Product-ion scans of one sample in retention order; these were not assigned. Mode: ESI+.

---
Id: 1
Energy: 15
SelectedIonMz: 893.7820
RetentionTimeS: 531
mass_to_charge: [410.239, 792.391, 766.935, 858.341, 818.023, 867.678, 839.715, 845.045, 68.988, 849.450, 712.351, 859.130, 148.061, 868.563, 878.394, 781.722, 845.530, 752.875, 883.563, 887.638, 804.228, 881.358, 86.096, 81.081, 889.129, 129.100, 164.855, 791.441]
h: [1000, 993, 845, 829, 786, 731, 697, 696, 632, 625, 616, 608, 590, 588, 564, 552, 542, 509, 506, 500, 488, 481, 456, 432, 431, 428, 424, 422]

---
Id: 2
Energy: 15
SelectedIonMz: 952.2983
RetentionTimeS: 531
mass_to_charge: [831.111, 936.871, 947.525, 870.192, 938.003, 908.649, 949.924, 949.996, 947.207, 939.797, 948.887, 930.852, 940.147, 86.095, 120.081, 741.840, 880.197, 898.866, 836.013, 946.412, 916.363, 792.336, 825.000, 898.525, 854.055, 878.104, 926.984, 856.215]
h: [1000, 910, 852, 798, 798, 706, 639, 622, 621, 611, 604, 583, 568, 564, 542, 535, 524, 517, 516, 503, 497, 494, 486, 486, 484, 473, 473, 460]

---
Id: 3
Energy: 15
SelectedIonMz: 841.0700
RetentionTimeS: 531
mass_to_charge: [805.165, 802.513, 820.959, 129.101, 824.998, 86.098, 820.234, 813.915, 837.931, 120.081, 838.314, 551.468, 767.954, 827.760, 692.316, 84.045, 820.025, 791.096, 816.835, 812.018, 824.490, 731.493, 807.334, 745.714, 778.261, 84.081, 820.120, 717.931]
h: [1000, 642, 630, 604, 598, 552, 552, 535, 516, 502, 477, 468, 465, 460, 449, 424, 421, 418, 407, 401, 395, 388, 383, 374, 374, 367, 365, 358]

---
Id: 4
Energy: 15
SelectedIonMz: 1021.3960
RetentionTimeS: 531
mass_to_charge: [1018.031, 993.611, 1021.405, 843.209, 869.453, 834.164, 919.606, 1019.485, 1007.682, 1001.392, 1012.165, 1008.052, 1017.709, 992.986, 1007.052, 940.213, 1003.206, 1001.090, 780.610, 986.623, 1006.898, 993.771, 1009.054, 955.545, 1017.955, 1002.140, 1009.808, 893.978]
h: [1000, 927, 836, 690, 583, 554, 553, 537, 518, 514, 473, 465, 404, 395, 392, 386, 382, 377, 368, 356, 337, 329, 321, 314, 312, 310, 310, 307]

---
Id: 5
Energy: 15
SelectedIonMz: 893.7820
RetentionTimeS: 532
mass_to_charge: [784.784, 869.756, 129.102, 891.027, 879.212, 868.709, 120.080, 891.337, 819.266, 86.096, 865.880, 136.078, 868.685, 811.513, 163.172, 876.808, 839.702, 885.836, 717.428, 787.640, 886.749, 84.081, 653.066, 858.761, 889.349, 859.583, 824.497, 876.906]
h: [1000, 866, 695, 679, 642, 587, 529, 504, 481, 456, 453, 431, 426, 412, 408, 405, 387, 386, 380, 376, 372, 365, 360, 360, 358, 353, 352, 351]

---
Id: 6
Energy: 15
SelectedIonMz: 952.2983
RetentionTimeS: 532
mass_to_charge: [880.580, 952.284, 947.080, 946.413, 860.894, 274.314, 875.646, 886.800, 934.165, 84.081, 120.080, 948.678, 853.372, 950.014, 894.840, 935.980, 949.222, 935.254, 903.628, 129.102, 944.843, 940.974, 724.991, 897.833, 832.810, 942.040, 948.893, 915.854]
h: [1000, 940, 835, 796, 768, 726, 714, 666, 629, 623, 607, 574, 546, 538, 534, 518, 517, 510, 498, 496, 493, 490, 488, 484, 482, 468, 455, 454]

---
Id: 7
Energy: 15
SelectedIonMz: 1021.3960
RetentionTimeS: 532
mass_to_charge: [993.373, 1021.398, 704.074, 1018.535, 976.907, 1007.194, 998.206, 1009.819, 1012.249, 999.638, 1000.670, 1007.024, 1015.906, 991.003, 859.652, 955.838, 939.892, 1019.742, 947.394, 1003.979, 909.374, 129.103, 763.121, 1006.368, 801.829, 993.674, 914.931, 1013.831]
h: [1000, 760, 617, 598, 529, 503, 463, 417, 409, 400, 399, 392, 378, 368, 341, 335, 316, 313, 312, 306, 293, 290, 290, 287, 286, 282, 277, 277]

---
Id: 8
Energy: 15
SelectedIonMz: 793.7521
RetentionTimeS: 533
mass_to_charge: [129.102, 781.406, 770.816, 84.081, 788.717, 86.096, 120.080, 689.643, 768.222, 783.849, 70.065, 786.774, 703.645, 774.466, 717.423, 717.934, 136.074, 766.333, 791.862, 787.404, 700.141, 641.342, 169.134, 681.393, 761.024, 621.356, 687.768, 759.307]
h: [1000, 983, 819, 753, 753, 645, 607, 576, 554, 552, 546, 536, 534, 467, 457, 441, 431, 426, 417, 409, 402, 398, 367, 359, 350, 349, 346, 344]

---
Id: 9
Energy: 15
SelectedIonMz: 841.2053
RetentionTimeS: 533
mass_to_charge: [59.993, 713.502, 826.201, 832.878, 59.000, 61.981, 61.989, 837.046, 796.349, 747.410, 89.926, 84.973, 95.041, 829.809, 758.791, 198.206, 838.860, 116.919, 59.926, 58.932, 56.029, 825.000, 133.894, 793.186, 64.033, 677.365, 727.521, 129.102]
h: [1000, 961, 958, 928, 913, 902, 876, 771, 748, 718, 704, 592, 580, 580, 579, 577, 558, 548, 546, 538, 535, 532, 531, 515, 506, 492, 481, 477]

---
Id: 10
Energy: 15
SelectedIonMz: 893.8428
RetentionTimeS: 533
mass_to_charge: [843.807, 888.092, 714.820, 129.102, 858.799, 791.021, 885.007, 892.083, 890.531, 797.540, 859.136, 136.075, 864.241, 824.487, 717.820, 891.894, 871.897, 86.096, 824.851, 647.636, 866.351, 870.674, 841.871, 884.976, 886.087, 821.671, 870.808, 787.777]
h: [1000, 908, 719, 680, 646, 642, 533, 507, 448, 415, 405, 403, 392, 373, 350, 345, 341, 336, 332, 312, 311, 308, 307, 304, 292, 290, 285, 280]

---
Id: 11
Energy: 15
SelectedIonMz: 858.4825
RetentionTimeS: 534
mass_to_charge: [739.069, 856.397, 832.150, 836.915, 120.080, 825.104, 843.790, 780.140, 856.424, 86.096, 110.071, 856.842, 846.674, 739.911, 845.115, 854.667, 730.122, 831.304, 136.076, 844.490, 816.903, 678.155, 799.659, 631.893, 794.327, 721.178, 816.421, 749.324]
h: [1000, 996, 894, 881, 851, 800, 771, 708, 672, 626, 609, 609, 598, 587, 568, 529, 514, 512, 506, 497, 490, 486, 482, 473, 473, 471, 456, 434]

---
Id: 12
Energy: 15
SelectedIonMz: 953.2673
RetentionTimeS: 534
mass_to_charge: [637.724, 129.103, 849.195, 893.813, 945.293, 831.808, 941.926, 809.281, 920.718, 940.705, 897.998, 881.338, 942.020, 912.409, 874.642, 949.956, 824.488, 929.703, 951.030, 863.549, 907.303, 656.141, 932.150, 897.903, 748.414, 944.125, 854.348, 859.722]
h: [1000, 902, 899, 897, 842, 799, 789, 784, 778, 727, 722, 685, 664, 638, 635, 632, 631, 626, 590, 588, 584, 573, 571, 564, 562, 538, 533, 531]

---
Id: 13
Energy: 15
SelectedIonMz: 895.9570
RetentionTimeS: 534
mass_to_charge: [850.087, 885.867, 736.770, 777.944, 863.199, 872.985, 869.706, 837.683, 892.997, 894.154, 748.600, 893.782, 765.933, 891.252, 704.160, 802.798, 828.056, 86.096, 866.222, 120.081, 893.558, 850.487, 873.962, 871.749, 890.542, 852.650, 729.485, 702.244]
h: [1000, 705, 677, 650, 617, 609, 601, 519, 489, 466, 433, 423, 418, 417, 404, 391, 380, 369, 362, 336, 326, 316, 314, 309, 309, 301, 291, 289]

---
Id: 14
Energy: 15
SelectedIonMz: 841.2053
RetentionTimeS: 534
mass_to_charge: [84.080, 129.102, 86.097, 742.743, 802.290, 821.934, 778.987, 812.575, 70.065, 740.883, 799.470, 767.692, 839.393, 717.427, 774.583, 631.403, 729.097, 814.633, 832.245, 726.896, 824.238, 833.990, 790.540, 815.569, 717.928, 761.763, 825.656, 120.081]
h: [1000, 984, 852, 809, 783, 681, 678, 568, 557, 548, 546, 542, 520, 480, 476, 471, 440, 438, 434, 424, 416, 399, 385, 380, 378, 374, 374, 373]

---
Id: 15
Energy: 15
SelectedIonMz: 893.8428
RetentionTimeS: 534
mass_to_charge: [889.610, 891.793, 881.718, 890.446, 870.221, 550.298, 836.187, 891.528, 790.565, 887.049, 887.888, 887.161, 885.919, 718.435, 120.081, 864.407, 885.609, 879.860, 589.038, 877.616, 129.102, 854.436, 867.083, 839.603, 859.472, 717.425, 882.649, 762.913]
h: [1000, 904, 764, 753, 678, 652, 620, 605, 600, 584, 566, 549, 544, 540, 529, 526, 524, 463, 448, 434, 428, 428, 428, 414, 414, 406, 406, 391]

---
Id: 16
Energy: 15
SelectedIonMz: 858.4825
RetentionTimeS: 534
mass_to_charge: [853.453, 292.120, 811.777, 856.943, 829.885, 821.383, 655.250, 825.529, 831.827, 850.443, 86.097, 788.162, 852.120, 846.628, 853.661, 120.080, 754.910, 833.882, 802.700, 843.653, 84.044, 697.046, 809.988, 767.294, 830.586, 84.081, 824.813, 807.263]
h: [1000, 925, 809, 759, 588, 526, 517, 500, 488, 450, 448, 425, 425, 424, 412, 404, 380, 379, 375, 367, 359, 355, 355, 349, 322, 322, 314, 297]

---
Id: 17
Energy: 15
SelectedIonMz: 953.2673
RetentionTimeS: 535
mass_to_charge: [930.165, 771.332, 941.455, 926.475, 947.914, 948.684, 875.838, 922.172, 940.469, 136.075, 939.489, 704.222, 869.840, 902.642, 943.552, 900.771, 949.739, 949.683, 939.968, 949.621, 902.875, 870.143, 944.154, 806.102, 942.366, 697.063, 856.575, 888.304]
h: [1000, 903, 873, 871, 840, 763, 731, 721, 714, 708, 691, 679, 677, 594, 585, 573, 571, 569, 564, 554, 553, 540, 537, 536, 512, 506, 488, 480]

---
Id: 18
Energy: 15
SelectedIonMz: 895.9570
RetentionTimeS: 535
mass_to_charge: [852.544, 795.318, 846.808, 864.704, 865.760, 881.968, 894.406, 893.958, 807.593, 817.599, 841.050, 228.139, 776.409, 129.102, 844.717, 874.976, 886.233, 759.473, 827.438, 136.076, 844.982, 837.739, 748.315, 881.338, 882.945, 739.686, 817.527, 845.870]
h: [1000, 705, 636, 558, 513, 507, 505, 487, 484, 468, 454, 451, 447, 444, 424, 390, 378, 374, 363, 350, 349, 346, 345, 324, 323, 320, 319, 316]

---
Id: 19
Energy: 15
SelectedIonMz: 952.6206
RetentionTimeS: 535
mass_to_charge: [901.535, 872.952, 879.109, 900.495, 853.894, 791.706, 822.470, 835.167, 923.457, 882.855, 794.081, 901.996, 760.469, 918.327, 876.645, 802.265, 843.865, 56.009, 872.989, 881.613, 943.038, 864.332, 892.900, 940.910, 939.020, 821.822, 928.344, 926.780]
h: [1000, 914, 782, 567, 549, 542, 519, 494, 492, 456, 425, 420, 414, 404, 399, 393, 384, 374, 366, 364, 355, 345, 344, 343, 341, 339, 336, 336]

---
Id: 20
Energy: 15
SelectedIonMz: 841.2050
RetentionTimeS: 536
mass_to_charge: [813.594, 129.103, 813.122, 153.970, 120.081, 741.391, 812.769, 714.847, 809.616, 760.448, 84.081, 818.335, 838.924, 535.861, 829.435, 699.729, 717.429, 828.420, 592.783, 831.419, 793.602, 86.097, 829.968, 836.484, 830.028, 816.245, 136.075, 814.133]
h: [1000, 810, 743, 717, 711, 635, 565, 552, 495, 489, 485, 441, 436, 435, 416, 405, 394, 385, 383, 379, 373, 367, 366, 361, 349, 344, 335, 332]

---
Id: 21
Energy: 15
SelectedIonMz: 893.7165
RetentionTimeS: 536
mass_to_charge: [882.760, 857.687, 158.152, 882.833, 120.081, 773.945, 129.101, 883.416, 852.500, 887.947, 864.241, 882.968, 869.455, 884.465, 70.065, 868.387, 844.444, 882.810, 883.480, 84.080, 891.274, 717.932, 884.886, 824.987, 699.060, 863.185, 885.359, 882.857]
h: [1000, 944, 895, 825, 790, 725, 707, 632, 631, 627, 615, 608, 598, 585, 580, 580, 578, 530, 529, 522, 522, 522, 518, 505, 481, 470, 463, 463]

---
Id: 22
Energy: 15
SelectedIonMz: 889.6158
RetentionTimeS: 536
mass_to_charge: [881.251, 878.136, 848.281, 819.323, 689.608, 838.765, 812.396, 869.120, 129.101, 881.776, 848.506, 860.907, 830.121, 827.986, 86.095, 875.237, 861.649, 862.653, 885.425, 869.736, 831.474, 713.939, 844.830, 884.514, 136.074, 801.634, 832.874, 849.221]
h: [1000, 717, 704, 672, 642, 641, 611, 576, 558, 521, 502, 455, 435, 396, 366, 357, 354, 353, 353, 352, 349, 344, 344, 342, 338, 333, 332, 329]

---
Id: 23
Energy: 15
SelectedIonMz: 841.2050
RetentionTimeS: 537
mass_to_charge: [86.097, 730.226, 669.512, 797.426, 136.076, 830.970, 792.810, 826.012, 839.371, 836.264, 717.427, 783.066, 120.081, 813.137, 831.214, 103.056, 710.398, 84.081, 729.831, 824.587, 129.104, 837.380, 699.396, 839.323, 824.489, 774.480, 84.044, 829.784]
h: [1000, 701, 687, 670, 667, 657, 614, 599, 530, 518, 511, 503, 500, 449, 448, 444, 436, 410, 396, 386, 382, 381, 379, 378, 354, 351, 339, 330]

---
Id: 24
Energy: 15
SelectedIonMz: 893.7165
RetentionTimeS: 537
mass_to_charge: [856.712, 852.950, 891.719, 888.892, 878.129, 889.923, 885.678, 892.031, 129.101, 870.646, 882.542, 788.190, 869.521, 86.096, 893.719, 862.802, 890.680, 823.915, 849.449, 705.507, 84.080, 887.051, 755.745, 136.076, 717.422, 887.070, 824.993, 766.404]
h: [1000, 980, 851, 761, 745, 707, 689, 676, 652, 635, 632, 625, 615, 581, 539, 537, 529, 527, 527, 517, 514, 495, 453, 440, 437, 432, 427, 423]

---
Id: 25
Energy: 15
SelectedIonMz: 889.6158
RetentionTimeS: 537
mass_to_charge: [865.574, 834.047, 839.300, 794.041, 835.490, 760.692, 129.102, 756.196, 849.845, 830.420, 847.836, 796.580, 721.967, 887.871, 870.097, 841.112, 874.579, 862.254, 887.149, 743.826, 887.116, 834.152, 881.559, 822.868, 829.943, 874.145, 858.933, 850.775]
h: [1000, 758, 643, 537, 474, 473, 460, 436, 366, 364, 352, 346, 333, 326, 324, 290, 289, 288, 288, 287, 284, 280, 272, 271, 269, 266, 264, 257]

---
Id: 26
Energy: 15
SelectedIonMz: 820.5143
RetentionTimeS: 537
mass_to_charge: [735.063, 718.248, 741.834, 129.101, 120.082, 70.065, 665.429, 814.240, 789.409, 779.255, 684.370, 731.441, 788.500, 84.081, 773.848, 740.911, 786.737, 751.676, 793.407, 763.389, 804.427, 752.365, 136.078, 758.704, 818.599, 772.657, 818.273, 753.968]
h: [1000, 986, 826, 792, 686, 622, 595, 590, 579, 574, 561, 560, 558, 537, 535, 528, 454, 451, 430, 421, 421, 414, 405, 400, 398, 393, 393, 392]

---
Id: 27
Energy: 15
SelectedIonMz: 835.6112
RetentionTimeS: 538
mass_to_charge: [833.895, 820.111, 286.355, 786.240, 758.038, 740.578, 766.756, 832.041, 800.663, 51.055, 795.306, 815.132, 758.569, 108.025, 136.178, 807.477, 789.207, 804.622, 726.208, 200.161, 151.137, 59.890, 828.785, 60.026, 80.103, 815.225, 64.011, 521.305]
h: [1000, 967, 951, 916, 914, 862, 841, 833, 715, 649, 634, 628, 610, 560, 496, 490, 480, 455, 442, 433, 426, 406, 399, 391, 384, 377, 367, 351]

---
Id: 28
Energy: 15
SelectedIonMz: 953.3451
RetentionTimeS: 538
mass_to_charge: [951.699, 946.523, 942.139, 126.879, 919.270, 953.359, 941.553, 920.834, 941.767, 844.320, 191.198, 801.553, 868.356, 945.139, 129.101, 86.097, 951.020, 941.983, 936.397, 934.526, 901.530, 823.239, 872.949, 783.302, 949.005, 934.711, 932.973, 950.005]
h: [1000, 939, 840, 801, 770, 751, 744, 737, 728, 707, 691, 688, 665, 643, 593, 579, 574, 568, 547, 538, 529, 528, 523, 511, 489, 486, 481, 472]

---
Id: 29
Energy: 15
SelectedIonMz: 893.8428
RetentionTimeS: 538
mass_to_charge: [882.073, 857.373, 828.060, 129.102, 883.069, 803.079, 783.534, 870.374, 120.081, 798.637, 890.707, 681.347, 789.287, 846.858, 86.096, 720.182, 734.885, 859.110, 842.686, 887.408, 891.904, 870.111, 729.603, 864.196, 890.651, 811.158, 856.880, 824.490]
h: [1000, 813, 779, 771, 685, 682, 669, 648, 644, 619, 592, 547, 545, 534, 526, 513, 495, 492, 479, 477, 472, 456, 444, 444, 415, 404, 394, 385]

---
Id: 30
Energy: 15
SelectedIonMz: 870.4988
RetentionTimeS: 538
mass_to_charge: [847.076, 747.037, 788.784, 808.464, 129.103, 691.545, 68.985, 761.638, 849.978, 769.195, 856.239, 120.080, 747.183, 837.781, 756.709, 808.928, 634.725, 854.496, 785.366, 772.987, 816.536, 795.677, 853.966, 86.097, 846.620, 765.575, 850.194, 849.814]
h: [1000, 997, 799, 795, 765, 755, 753, 712, 645, 594, 586, 583, 558, 527, 521, 520, 513, 485, 477, 473, 469, 464, 461, 448, 446, 428, 422, 418]

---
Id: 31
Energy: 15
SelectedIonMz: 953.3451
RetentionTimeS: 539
mass_to_charge: [948.085, 905.006, 888.173, 948.584, 913.518, 912.218, 951.487, 86.096, 865.064, 924.284, 905.427, 949.525, 947.095, 923.989, 129.103, 918.229, 861.302, 857.290, 909.389, 84.080, 765.033, 934.468, 925.168, 848.424, 931.481, 920.745, 923.084, 862.167]
h: [1000, 944, 716, 661, 596, 563, 535, 485, 485, 484, 479, 464, 457, 443, 442, 440, 406, 383, 380, 378, 375, 368, 345, 342, 310, 287, 286, 283]

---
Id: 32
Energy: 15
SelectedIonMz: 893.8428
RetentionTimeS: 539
mass_to_charge: [735.196, 129.101, 890.315, 877.334, 891.838, 120.081, 86.097, 882.831, 880.956, 889.920, 863.514, 84.080, 781.817, 714.761, 853.924, 70.065, 869.708, 794.016, 873.708, 835.947, 704.497, 717.935, 880.077, 791.888, 136.075, 824.288, 858.147, 883.066]
h: [1000, 570, 569, 500, 497, 468, 462, 441, 434, 423, 422, 397, 383, 379, 359, 334, 325, 319, 319, 318, 313, 313, 313, 311, 304, 302, 298, 290]

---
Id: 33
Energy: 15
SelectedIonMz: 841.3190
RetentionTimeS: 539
mass_to_charge: [129.102, 818.567, 839.199, 748.288, 120.080, 808.798, 84.081, 783.416, 86.096, 839.079, 779.128, 831.863, 774.202, 808.677, 839.388, 729.270, 839.256, 748.925, 737.099, 803.164, 831.727, 717.426, 70.065, 778.562, 830.708, 783.115, 684.357, 621.363]
h: [1000, 933, 806, 803, 798, 752, 749, 650, 610, 542, 530, 526, 524, 508, 506, 490, 484, 482, 462, 439, 428, 428, 426, 423, 423, 413, 408, 397]

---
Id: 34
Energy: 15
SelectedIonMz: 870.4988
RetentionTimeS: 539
mass_to_charge: [90.915, 749.517, 838.060, 863.715, 743.576, 834.748, 836.479, 857.969, 812.224, 842.973, 842.238, 129.102, 801.014, 861.069, 795.205, 831.506, 841.188, 789.422, 867.379, 136.076, 779.200, 729.741, 804.297, 843.060, 858.335, 864.456, 120.082, 847.450]
h: [1000, 759, 705, 644, 479, 462, 434, 399, 385, 365, 360, 347, 343, 342, 341, 335, 335, 313, 304, 304, 293, 282, 277, 273, 267, 263, 260, 259]

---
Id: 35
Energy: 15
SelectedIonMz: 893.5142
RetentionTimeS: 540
mass_to_charge: [811.840, 818.911, 805.029, 865.898, 886.525, 68.935, 864.990, 76.073, 863.707, 850.936, 852.063, 61.031, 197.992, 52.040, 700.620, 129.102, 76.111, 870.367, 804.905, 82.038, 767.814, 891.589, 891.012, 803.757, 152.954, 874.027, 862.625, 751.375]
h: [1000, 818, 789, 771, 766, 747, 720, 705, 700, 671, 650, 636, 596, 589, 584, 582, 561, 558, 532, 508, 506, 500, 489, 483, 470, 447, 440, 423]

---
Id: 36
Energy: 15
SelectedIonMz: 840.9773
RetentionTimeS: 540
mass_to_charge: [86.096, 722.343, 84.081, 129.101, 678.747, 755.019, 777.402, 815.630, 840.973, 825.573, 775.782, 766.436, 780.947, 821.925, 824.401, 839.208, 717.431, 831.359, 789.429, 687.512, 749.000, 832.384, 718.061, 825.002, 767.023, 744.392, 120.080, 829.603]
h: [1000, 1000, 678, 598, 588, 578, 542, 528, 509, 506, 498, 478, 453, 451, 428, 427, 421, 415, 406, 396, 396, 390, 385, 377, 372, 365, 362, 362]

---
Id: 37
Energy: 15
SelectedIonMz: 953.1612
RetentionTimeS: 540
mass_to_charge: [939.722, 951.167, 953.171, 929.007, 915.234, 834.148, 950.793, 953.151, 951.423, 86.097, 941.182, 936.409, 948.919, 934.609, 933.143, 877.754, 944.243, 938.103, 838.221, 946.919, 717.924, 941.199, 800.418, 943.870, 946.738, 847.756, 838.057, 824.994]
h: [1000, 548, 542, 516, 512, 478, 421, 420, 416, 406, 391, 388, 385, 384, 381, 377, 324, 305, 288, 285, 282, 281, 281, 270, 267, 263, 254, 247]

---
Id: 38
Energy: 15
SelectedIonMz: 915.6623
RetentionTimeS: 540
mass_to_charge: [129.103, 862.111, 772.827, 881.336, 849.438, 834.325, 792.403, 876.579, 877.223, 893.484, 853.184, 878.544, 905.043, 846.602, 905.196, 771.417, 846.697, 120.078, 731.333, 713.652, 879.503, 897.685, 874.048, 809.336, 906.459, 869.329, 810.973, 799.185]
h: [1000, 948, 828, 661, 635, 626, 598, 588, 575, 561, 558, 536, 445, 438, 438, 423, 419, 415, 410, 400, 395, 388, 367, 365, 365, 360, 351, 350]

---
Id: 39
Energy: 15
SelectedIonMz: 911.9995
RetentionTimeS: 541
mass_to_charge: [741.863, 867.756, 899.580, 875.026, 900.794, 904.550, 740.644, 903.550, 702.416, 120.080, 747.146, 909.572, 826.500, 805.327, 873.634, 871.003, 711.036, 907.364, 910.261, 833.245, 885.387, 796.582, 908.098, 708.663, 804.247, 788.619, 869.079, 904.820]
h: [1000, 879, 779, 724, 722, 625, 613, 596, 584, 580, 569, 548, 546, 530, 520, 516, 512, 495, 495, 493, 481, 444, 441, 439, 435, 427, 425, 425]

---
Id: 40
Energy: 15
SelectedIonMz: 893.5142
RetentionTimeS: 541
mass_to_charge: [84.080, 881.842, 845.940, 883.051, 886.896, 129.102, 717.427, 864.556, 86.096, 890.516, 177.106, 136.075, 863.251, 867.405, 883.831, 875.530, 881.874, 869.629, 832.434, 824.490, 829.070, 885.637, 120.080, 858.412, 867.015, 885.208, 854.707, 827.512]
h: [1000, 883, 870, 857, 820, 818, 787, 718, 712, 679, 677, 674, 655, 642, 631, 627, 612, 603, 592, 586, 569, 564, 516, 516, 516, 509, 508, 499]

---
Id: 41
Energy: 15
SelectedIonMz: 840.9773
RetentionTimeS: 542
mass_to_charge: [758.721, 837.528, 129.102, 839.319, 717.926, 772.074, 796.365, 120.080, 86.097, 788.249, 801.241, 838.477, 787.485, 838.502, 817.038, 722.220, 717.428, 749.370, 812.653, 84.081, 815.549, 784.939, 738.482, 749.634, 786.082, 829.334, 830.005, 157.098]
h: [1000, 896, 866, 754, 684, 618, 564, 553, 539, 492, 456, 456, 419, 417, 416, 409, 395, 376, 366, 352, 339, 337, 335, 325, 323, 321, 321, 317]

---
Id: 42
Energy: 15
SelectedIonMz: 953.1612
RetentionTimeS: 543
mass_to_charge: [940.430, 953.162, 849.995, 846.340, 849.912, 924.050, 934.263, 129.101, 943.573, 949.325, 859.099, 948.823, 865.496, 816.479, 942.003, 930.007, 951.116, 811.335, 935.119, 717.427, 795.389, 922.632, 940.623, 930.301, 939.957, 136.076, 909.566, 944.174]
h: [1000, 863, 804, 717, 592, 533, 533, 508, 503, 503, 501, 483, 465, 458, 451, 444, 437, 429, 426, 413, 395, 382, 381, 366, 361, 361, 356, 354]

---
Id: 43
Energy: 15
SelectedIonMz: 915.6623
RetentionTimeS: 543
mass_to_charge: [870.571, 827.306, 697.901, 896.521, 810.527, 913.519, 884.828, 881.043, 736.067, 683.556, 802.048, 869.419, 892.964, 765.240, 907.631, 818.606, 892.265, 566.205, 910.488, 790.276, 801.448, 809.835, 794.155, 812.216, 754.763, 813.422, 871.718, 871.257]
h: [1000, 621, 577, 500, 496, 418, 393, 373, 371, 339, 322, 314, 303, 293, 292, 279, 278, 274, 270, 269, 259, 255, 250, 247, 245, 237, 237, 227]

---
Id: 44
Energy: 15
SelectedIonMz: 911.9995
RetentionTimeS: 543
mass_to_charge: [856.261, 788.899, 875.858, 891.195, 678.884, 748.599, 826.296, 834.542, 909.565, 785.231, 907.551, 887.910, 877.297, 789.981, 730.222, 120.081, 853.869, 826.703, 910.358, 824.845, 736.606, 857.822, 826.885, 909.281, 810.121, 786.849, 780.913, 853.485]
h: [1000, 796, 776, 707, 695, 680, 579, 578, 568, 558, 548, 542, 540, 509, 476, 462, 452, 439, 436, 427, 426, 418, 408, 393, 390, 387, 382, 370]

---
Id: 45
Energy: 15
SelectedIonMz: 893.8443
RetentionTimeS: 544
mass_to_charge: [878.159, 91.883, 866.984, 842.309, 585.231, 870.533, 803.243, 766.035, 132.876, 828.786, 830.628, 787.378, 826.774, 871.901, 92.956, 433.362, 862.461, 873.031, 139.994, 859.402, 868.886, 178.079, 850.449, 883.424, 885.818, 854.969, 873.317, 794.398]
h: [1000, 751, 713, 700, 670, 638, 630, 594, 583, 579, 527, 511, 499, 496, 466, 464, 460, 459, 455, 441, 440, 437, 433, 426, 418, 417, 409, 408]

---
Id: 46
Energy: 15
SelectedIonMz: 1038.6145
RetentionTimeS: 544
mass_to_charge: [956.136, 810.806, 955.433, 909.993, 863.887, 979.779, 1003.604, 1030.756, 888.434, 1022.242, 993.676, 978.400, 997.050, 737.049, 921.946, 931.380, 1026.753, 987.109, 146.162, 1028.586, 1036.182, 891.312, 1013.100, 1031.465, 1000.012, 953.402, 990.336, 984.196]
h: [1000, 817, 739, 647, 599, 564, 560, 525, 494, 480, 477, 467, 452, 449, 444, 444, 432, 428, 426, 424, 423, 405, 385, 383, 362, 349, 345, 340]

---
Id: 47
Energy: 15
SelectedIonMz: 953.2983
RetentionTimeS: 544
mass_to_charge: [953.294, 951.398, 940.629, 949.318, 943.707, 949.752, 951.422, 947.885, 930.149, 949.279, 864.094, 950.862, 808.943, 942.498, 949.605, 909.029, 797.812, 939.342, 714.860, 815.492, 942.346, 837.539, 865.554, 920.785, 942.156]
h: [1000, 947, 914, 895, 800, 778, 737, 692, 662, 659, 610, 587, 579, 579, 548, 534, 508, 485, 477, 477, 476, 453, 449, 444, 442]

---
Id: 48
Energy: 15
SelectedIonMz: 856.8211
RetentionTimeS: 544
mass_to_charge: [800.907, 729.553, 803.782, 801.023, 791.579, 836.172, 826.690, 768.353, 819.462, 841.377, 823.520, 842.945, 850.522, 86.097, 777.999, 733.169, 120.080, 828.663, 817.679, 675.005, 826.714, 827.891, 799.864, 851.636, 734.073, 129.102, 785.617, 808.534]
h: [1000, 980, 621, 601, 599, 576, 572, 562, 484, 482, 465, 465, 461, 455, 453, 449, 446, 445, 442, 428, 422, 418, 410, 406, 399, 397, 389, 387]

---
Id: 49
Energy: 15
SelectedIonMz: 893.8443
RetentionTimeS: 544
mass_to_charge: [778.016, 844.659, 878.442, 129.102, 880.458, 893.840, 831.707, 84.081, 787.773, 855.091, 120.081, 717.387, 752.269, 863.915, 723.917, 889.907, 794.422, 684.333, 874.052, 883.267, 891.713, 822.830, 891.841, 864.174, 821.249, 717.431, 857.161, 865.125]
h: [1000, 972, 859, 761, 759, 759, 619, 580, 570, 560, 533, 514, 508, 500, 494, 492, 491, 477, 477, 464, 462, 448, 444, 437, 427, 420, 407, 392]

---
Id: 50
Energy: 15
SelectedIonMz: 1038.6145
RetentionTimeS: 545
mass_to_charge: [1034.478, 1022.198, 856.221, 960.148, 1019.351, 1034.425, 916.422, 996.977, 886.354, 896.022, 959.023, 1014.980, 924.180, 892.964, 967.479, 1036.553, 996.291, 971.431, 1036.865, 825.050, 861.892, 1012.952, 994.946, 1012.137, 990.994, 1030.718, 1013.911, 1030.204]
h: [1000, 969, 777, 776, 760, 735, 682, 680, 672, 671, 608, 605, 599, 591, 570, 566, 544, 535, 491, 484, 480, 470, 469, 466, 440, 434, 433, 429]

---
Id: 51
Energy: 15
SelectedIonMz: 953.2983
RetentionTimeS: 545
mass_to_charge: [935.781, 874.147, 935.454, 869.949, 916.542, 877.955, 941.963, 940.555, 941.527, 950.333, 951.425, 930.340, 930.112, 871.979, 884.399, 948.934, 894.600, 936.490, 923.075, 906.216, 940.516, 948.280, 823.250, 84.081, 845.036, 914.299, 948.418, 933.870]
h: [1000, 968, 794, 720, 691, 666, 653, 647, 634, 602, 600, 589, 572, 554, 545, 524, 518, 517, 501, 493, 488, 488, 478, 465, 463, 434, 404, 399]

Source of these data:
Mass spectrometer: Waters SYNAPT G2-S
